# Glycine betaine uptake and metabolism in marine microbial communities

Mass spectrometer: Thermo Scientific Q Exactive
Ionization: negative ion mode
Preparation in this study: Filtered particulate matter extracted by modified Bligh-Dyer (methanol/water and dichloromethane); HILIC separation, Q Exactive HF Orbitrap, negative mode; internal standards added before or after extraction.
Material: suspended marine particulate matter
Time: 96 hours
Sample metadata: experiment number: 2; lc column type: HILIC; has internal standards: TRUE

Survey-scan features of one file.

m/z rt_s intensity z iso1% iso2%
272.924 953 1.6e5 - - -
101.023 953 1.2e5 - - -
265.910 954 1.6e5 - - -
256.911 954 1.4e5 - - -
72.008 956 1.5e5 - - -
232.924 956 1.0e5 - - -
61.114 957 8.6e5 - - -
60.870 957 8.0e5 - - -
61.027 957 3.2e5 - - -
84.008 957 2.1e5 - - -
227.965 959 2.0e5 - - -
214.933 959 1.2e5 - - -
111.019 959 1.5e5 - - -
132.983 960 4.9e5 - - -
134.981 960 1.5e5 - - -
213.073 960 1.5e5 - - -
133.984 960 1.4e5 - - -
141.000 961 1.1e5 - - -
119.024 962 2.1e5 - - -
188.057 962 1.1e5 - - -
222.914 962 1.0e5 - - -
145.051 963 8.6e5 - - -
131.035 963 5.6e5 - - -
111.055 963 3.0e5 - - -
173.082 963 2.0e5 - - -
214.081 963 1.8e5 - - -
160.051 963 1.6e5 - - -
94.029 963 1.4e5 - - -
134.071 963 1.2e5 - - -
92.024 964 6.0e5 - - -
122.035 964 5.1e5 - - -
161.046 964 1.9e5 - - -
146.035 964 1.3e5 - - -
60.967 969 6.8e5 - - -
105.045 970 8.5e5 - - -
82.029 970 8.2e5 - - -
134.035 970 8.0e5 - - -
121.051 970 7.9e5 - - -
163.062 970 7.8e5 - - -
131.035 970 7.6e5 - - -
120.056 970 7.5e5 - - -
81.045 970 7.0e5 - - -
150.066 970 6.7e5 - - -
107.024 970 6.7e5 - - -
95.024 970 6.4e5 - - -
124.051 970 6.4e5 - - -
82.040 970 6.4e5 - - -
175.062 970 5.9e5 - - -
133.051 970 5.8e5 - - -
130.040 970 5.8e5 - - -
157.051 970 5.7e5 - - -
123.055 970 5.6e5 - - -
111.055 970 5.1e5 - - -
138.066 970 4.9e5 - - -
189.078 970 4.9e5 - - -
65.997 970 4.7e5 - - -
108.019 970 4.7e5 - - -
110.035 970 4.6e5 - - -
97.040 970 4.2e5 - - -
90.009 970 4.0e5 - - -
149.046 970 3.8e5 - - -
121.040 970 3.5e5 - - -
125.035 970 3.2e5 - - -
198.078 970 2.9e5 - - -
96.056 970 2.7e5 - - -
127.050 970 2.4e5 - - -
146.071 970 2.2e5 - - -
116.024 970 2.1e5 - - -
113.034 970 1.9e5 - - -
96.008 970 1.7e5 - - -
165.077 970 1.7e5 - - -
201.078 970 1.6e5 - - -
100.039 970 1.3e5 - - -
60.973 970 1.2e5 - - -
171.067 971 5.6e5 - - -
118.040 971 5.5e5 - - -
159.067 971 5.2e5 - - -
186.078 971 4.8e5 - - -
162.066 971 4.2e5 - - -
147.067 971 3.5e5 - - -
172.062 971 3.0e5 - - -
190.073 971 2.8e5 - - -
187.062 971 2.6e5 - - -
144.056 971 2.4e5 - - -
137.035 971 2.0e5 - - -
210.078 971 1.9e5 - - -
80.916 971 1.1e5 - - -
61.005 972 2.9e5 - - -
89.023 972 1.3e5 - - -
123.901 973 1.7e5 - - -
61.002 974 5.5e5 - - -
116.933 974 1.0e5 - - -
165.019 974 1.3e5 - - -
60.870 975 6.5e5 - - -
94.992 975 1.4e5 - - -
101.023 975 1.2e5 - - -
222.914 975 1.1e5 - - -
112.984 975 7.9e4 - - -
60.957 976 2.1e5 - - -
88.003 976 1.5e5 - - -
